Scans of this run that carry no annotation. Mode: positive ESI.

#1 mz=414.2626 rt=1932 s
414.2657 100
397.2176 40
396.2684 59
395.3654 24
355.2549 2
354.3236 1
343.3333 1
301.2612 2
297.2249 1
283.3066 2
259.1171 2
255.1945 2
241.2194 2
235.2483 2
231.1525 2
217.0624 2
216.0053 14
205.2213 1
109.0646 2
97.1359 3

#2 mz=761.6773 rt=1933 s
744.5741 3
743.5952 12
742.7593 2
703.7124 100
702.7930 32
692.4302 3
685.7029 42
684.7782 13
667.6910 30
666.8109 10
665.7461 2

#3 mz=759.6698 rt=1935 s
702.3928 2
701.6254 100
683.6509 42
665.6179 31

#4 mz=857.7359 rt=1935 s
591.4390 11
443.3869 16
441.3718 50
415.3549 3
367.1892 2
325.1425 4
245.1522 3
231.1375 3
219.1375 8
217.1217 5
205.1221 8
203.1061 5
191.1062 6
189.0906 10
179.1062 43
177.0906 15
175.0749 28
165.0906 100
151.0750 14
111.1163 3
109.1009 2
97.1007 3

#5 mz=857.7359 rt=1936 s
840.5833 3
839.7781 13
633.5591 2
593.4602 11
591.4499 79
590.6189 4
579.4960 2
577.4940 3
443.3780 18
441.3591 100
429.3189 4
417.3522 3
415.3260 4
245.0399 2
189.0170 2
179.1004 2

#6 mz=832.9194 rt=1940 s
832.9200 100
815.9121 2
814.9097 5
357.3914 1
356.3882 9
352.3930 2
338.3776 1
329.3604 2
328.3568 13
324.3621 3
310.3463 1
301.3288 4
300.3254 33
297.3339 1
296.3307 8
282.3150 3
273.2981 1
272.2944 9
268.2995 2
254.2839 1

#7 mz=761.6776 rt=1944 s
761.6771 37
744.5225 3
743.5740 10
742.8827 2
703.6510 100
702.6760 25
701.7108 2
685.6710 41
684.7435 10
667.6561 29
666.6830 6
495.4288 3

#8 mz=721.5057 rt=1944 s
706.2053 4
705.5508 100
704.8884 22
703.7989 6
666.4793 3
664.7807 4
663.6926 4
661.6103 3
654.4066 6
653.5233 2
620.4144 2
617.4305 2
582.3205 3
581.3914 2
335.2139 3
309.2254 2
291.1741 3

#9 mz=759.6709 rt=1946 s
707.1271 4
691.3205 3
665.5958 30
648.4393 3
614.1463 3
510.4699 3
481.2990 3
455.9298 3
428.4520 3
401.3513 65
384.3250 100
375.2579 3
355.2999 7
345.9400 3
260.2322 4
240.7737 3
102.1273 6
97.1335 3

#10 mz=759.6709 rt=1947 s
702.2848 4
701.6402 100
683.6591 43
665.6578 30

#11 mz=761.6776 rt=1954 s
744.6329 2
743.6025 10
742.8077 2
704.7512 3
703.6393 100
702.6828 23
701.8392 3
692.3524 3
685.6575 41
684.7435 11
667.6518 27
666.7529 8
665.5452 2
495.3859 3

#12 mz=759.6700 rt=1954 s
671.4330 3
665.5961 28
657.7726 4
649.7203 3
401.3511 84
384.3254 100
360.3405 4
355.3002 7
336.9102 3
222.1290 4
213.8463 3
197.1836 3
184.0729 4
122.8547 3
109.1032 3
102.1268 5

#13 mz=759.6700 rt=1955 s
702.4014 4
701.6436 100
683.6867 42
665.6526 31

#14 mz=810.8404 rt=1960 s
811.2744 1
811.2053 1
811.1360 1
810.8406 100
810.5406 1
810.4742 1
810.4081 1
810.3329 1
809.8594 1

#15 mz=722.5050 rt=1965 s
705.5738 100
704.8088 19
703.7643 6
666.5003 2
664.6313 4
663.6435 5
661.5420 3
654.4214 7
620.4856 3
617.4396 3
582.3467 3
579.4558 2
427.4065 3
335.2631 3
291.2441 3

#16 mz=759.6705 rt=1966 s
701.8616 3
665.5966 26
608.6216 4
576.7324 4
445.0103 4
401.3513 84
397.8389 3
384.3252 100
355.3008 5
305.9829 3
302.7694 4
262.8968 4
240.9068 3
237.1347 3
201.0392 3
184.0739 6
102.1274 4

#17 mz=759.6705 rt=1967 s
701.6342 100
683.5986 42
665.6203 29

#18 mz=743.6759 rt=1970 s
726.4381 4
725.4355 13
686.6300 2
685.6407 100
675.3486 4
674.3432 12
668.3057 2
667.6261 68

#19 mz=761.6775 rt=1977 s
744.5961 3
743.5524 9
704.4493 3
703.6808 100
702.8535 30
701.8354 2
692.3856 3
686.4107 2
685.6885 37
684.8034 12
667.6901 31
666.6819 8

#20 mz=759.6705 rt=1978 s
702.3043 5
701.6490 100
683.6638 43
665.6730 31

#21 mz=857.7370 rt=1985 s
591.4374 17
443.3868 14
441.3716 54
415.3574 4
325.1425 6
245.1525 5
219.1373 7
217.1219 4
205.1219 7
203.1060 4
191.1061 7
189.0904 11
179.1062 39
177.0905 16
175.0750 26
165.0906 100
151.0750 17

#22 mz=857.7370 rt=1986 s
839.9318 16
821.7552 3
633.5640 3
593.5294 12
592.5327 2
591.5074 80
590.6919 6
579.5612 3
577.5544 2
443.4582 20
441.4243 100
439.4267 2
429.4713 4
417.4026 3
415.4011 4
189.0214 2
179.0316 3

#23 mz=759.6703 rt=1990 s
701.6385 100
683.6522 42
665.6302 29

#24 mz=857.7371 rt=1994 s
591.4394 12
443.3873 17
441.3719 55
429.3718 3
415.3564 3
367.1895 2
325.1425 4
245.1533 4
231.1379 2
219.1374 8
217.1219 4
205.1219 7
203.1065 4
191.1062 6
189.0905 9
179.1063 42
177.0907 14
175.0751 24
165.0907 100
151.0751 13
111.1166 3
97.1007 3

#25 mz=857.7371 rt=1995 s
839.6499 9
633.5676 2
593.4719 10
591.4047 82
579.4952 2
577.4791 3
443.3677 17
441.3928 100
439.4650 2
429.3775 4
417.3433 3
415.4174 3
179.0045 3

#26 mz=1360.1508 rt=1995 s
1343.1895 6
1342.3051 25
1341.6096 11
1328.1780 3
1324.3124 3
1302.2803 41
1301.2090 6
1291.9519 2
1283.8121 2
931.9145 3
873.8991 31
872.8716 3
858.5546 3
857.7876 100
855.7560 73
814.5837 3
591.6113 6
589.5128 3
546.6080 3
443.3231 2
441.4387 9

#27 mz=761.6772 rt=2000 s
744.5768 3
743.5811 11
704.4108 3
703.6682 100
702.8633 34
701.7864 3
692.3773 2
685.6625 46
684.6937 11
667.6957 31
666.8274 8

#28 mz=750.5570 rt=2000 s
744.1372 9
742.2323 12
741.2115 13
733.4861 30
732.6016 100
731.9575 44
726.1384 8
722.3423 11
718.5796 7
715.6971 9
714.8384 9
706.4047 16
705.5113 9
694.5058 9
692.4370 10
690.8474 12
682.4155 18
681.3497 20
663.4152 71
649.6452 13
483.4756 9
482.4622 7

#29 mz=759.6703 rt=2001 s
717.3235 3
665.5967 20
657.6472 4
556.5964 4
538.3065 3
500.0795 3
498.4873 3
401.3514 78
397.1801 3
384.3251 100
372.9184 3
355.2984 8
306.0198 4
288.2341 3
221.8984 3
184.0732 4
146.8955 3
111.1162 3
109.9919 3
106.8725 3
102.1274 5

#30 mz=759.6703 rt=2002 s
701.6486 100
683.6235 41
665.6069 29

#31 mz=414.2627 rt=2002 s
397.2700 49
396.2686 100
395.3576 36
355.3145 2
354.2733 3
297.1522 2
271.2305 2
269.1546 2
255.2180 3
241.1190 4
235.1958 3
217.0827 3
215.9244 20
200.0832 3
109.0735 4
97.0975 4

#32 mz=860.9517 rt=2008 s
860.9493 100
843.9429 3
842.9400 4
357.3910 3
356.3880 18
352.3933 4
338.3776 2
328.3566 3
301.3286 5
300.3253 39
297.3342 1
296.3306 10
282.3148 4
272.2945 1

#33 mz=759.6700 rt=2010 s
701.6473 100
683.6636 40
665.6601 31

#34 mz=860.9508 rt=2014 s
860.9493 100
843.9453 1
842.9395 4
357.3909 1
356.3880 13
352.3934 3
338.3778 2
328.3569 2
301.3288 2
300.3253 27
296.3305 6
282.3149 3

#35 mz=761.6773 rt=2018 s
761.6822 100
758.3495 3
692.3140 11
667.6022 69
666.5911 8
495.3419 7
432.2143 3
403.3585 26
402.3552 33
401.3511 19
386.3328 16
385.3285 21
384.3239 9
372.4166 3
362.4099 3
251.0550 3
249.7306 4
185.0756 5
184.0730 40
149.1331 3
135.9883 3

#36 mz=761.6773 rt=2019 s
744.5209 3
743.4197 11
704.3057 4
703.6315 100
702.7532 26
701.8291 2
692.3250 2
685.6611 44
684.7575 10
667.6324 30
666.6724 6

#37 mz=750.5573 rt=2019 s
716.2784 28
707.7783 24
684.6288 25
673.5806 25
607.3842 69
592.9771 23
551.3247 100
511.8559 26
495.2608 57
467.8548 27
321.8875 23
280.7872 28
277.8640 28
248.0241 25
221.8887 25
210.0617 95
192.1593 25
188.9747 29
165.0906 25
135.1431 26
97.1003 36

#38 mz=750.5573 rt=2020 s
741.6069 9
733.4752 32
732.6176 100
731.8079 23
723.1123 6
722.2001 9
718.5611 7
714.5903 9
707.6172 6
706.5785 12
705.5255 8
693.9349 9
692.4775 10
691.4148 6
690.4437 10
689.2082 6
682.2673 5
681.4105 11
680.3100 6
663.4828 46
649.7046 10
191.1004 5

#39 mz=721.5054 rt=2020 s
704.5099 12
703.5427 81
702.7679 25
685.3552 10
665.2978 43
663.6810 48
661.5323 6
653.3756 100
652.5444 12
651.2988 6
637.3954 24
635.3990 6
623.6068 7
619.3589 48
597.4144 14
585.4064 13
581.2513 58
569.3725 13
513.3133 10
427.1837 6
380.3518 5
359.1552 5

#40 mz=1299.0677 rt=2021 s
1299.0607 20
1282.0620 54
1033.7758 10
1015.7719 22
1003.7709 12
997.7717 10
871.7119 100
870.7056 24
857.7274 28
856.7234 36
855.7200 31
853.7039 93
815.7249 29
629.4542 19
605.4178 25
589.4237 34
587.4075 29
485.3618 56
469.3657 18
325.1422 25
323.1269 11
165.0906 95

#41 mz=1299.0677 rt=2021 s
1282.9655 6
1282.1716 100
1281.4912 15
1272.0807 5
1264.1357 19
1254.1003 6
1033.9181 11
1015.8126 19
1003.9484 9
1002.8712 5
1001.8992 13
1000.8351 5
997.8224 7
871.7720 38
870.8442 10
857.7560 14
856.8111 13
855.8198 13
853.8126 48
852.8595 5
815.8250 15
589.4809 13

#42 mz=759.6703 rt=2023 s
701.6188 100
683.6184 42
665.6266 33

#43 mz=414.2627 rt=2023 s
397.2800 61
396.2778 100
395.3246 41
355.3279 3
354.2748 3
343.3427 3
332.2590 2
311.2962 4
301.2114 3
298.2484 2
297.2784 2
273.2812 2
259.0883 2
255.1713 4
241.2150 3
230.0921 2
217.0941 3
215.9817 23
200.0842 4
163.1385 2
97.1355 3

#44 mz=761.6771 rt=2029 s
744.4579 2
743.4493 11
705.0210 2
703.6704 100
702.7450 26
692.4334 3
685.6694 40
684.7498 9
667.6912 27
666.7812 8

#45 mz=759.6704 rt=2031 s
701.6887 100
683.6700 45
665.6738 30

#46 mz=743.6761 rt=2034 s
726.3242 7
684.4640 4
675.3128 7
674.3046 65
667.6072 11
606.2316 6
605.2328 100
577.2404 9
403.3672 13
401.3517 24
386.3404 51
384.3239 43
383.1819 9
381.1632 6
365.1703 5
314.1102 10
313.1045 8
237.0433 14
221.0472 20
219.7762 5
209.0101 6
95.0842 5

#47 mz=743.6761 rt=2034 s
726.4761 3
725.6274 8
724.9075 3
686.4670 2
685.6580 100
675.3881 5
674.3672 13
668.3436 3
667.7103 66

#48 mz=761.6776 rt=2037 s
761.6829 100
743.3975 5
692.3118 10
667.6027 56
666.6007 8
659.0943 4
623.2363 7
509.2224 4
403.3568 30
402.3551 45
401.3525 21
400.2724 4
386.3309 18
385.3279 33
384.3244 14
369.9963 4
270.3155 14
258.2461 4
224.8846 4
184.0728 50
165.0917 4
95.0843 4

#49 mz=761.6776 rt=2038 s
744.4693 3
743.4312 10
703.6879 100
702.7328 24
685.7080 42
684.7556 8
667.6808 30
666.6855 6

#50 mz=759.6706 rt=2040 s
702.3754 3
701.6083 100
683.6221 41
665.6029 30

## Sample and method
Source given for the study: soil microbial community
Mass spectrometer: LTQ Orbitrap Velos Pro
Preparation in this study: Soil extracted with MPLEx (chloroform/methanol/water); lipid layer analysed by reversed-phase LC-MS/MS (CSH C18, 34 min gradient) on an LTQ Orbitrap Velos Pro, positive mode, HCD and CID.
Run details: treatment: rewetting with water to 19% gravimetric water; time: 30 min after wet-up; material: arid grassland soil; method: LC-MS/MS positive mode, reversed-phase lipidomics
Data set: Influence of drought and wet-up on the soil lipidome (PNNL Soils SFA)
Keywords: soil lipidomics, drought, wet-up
Repository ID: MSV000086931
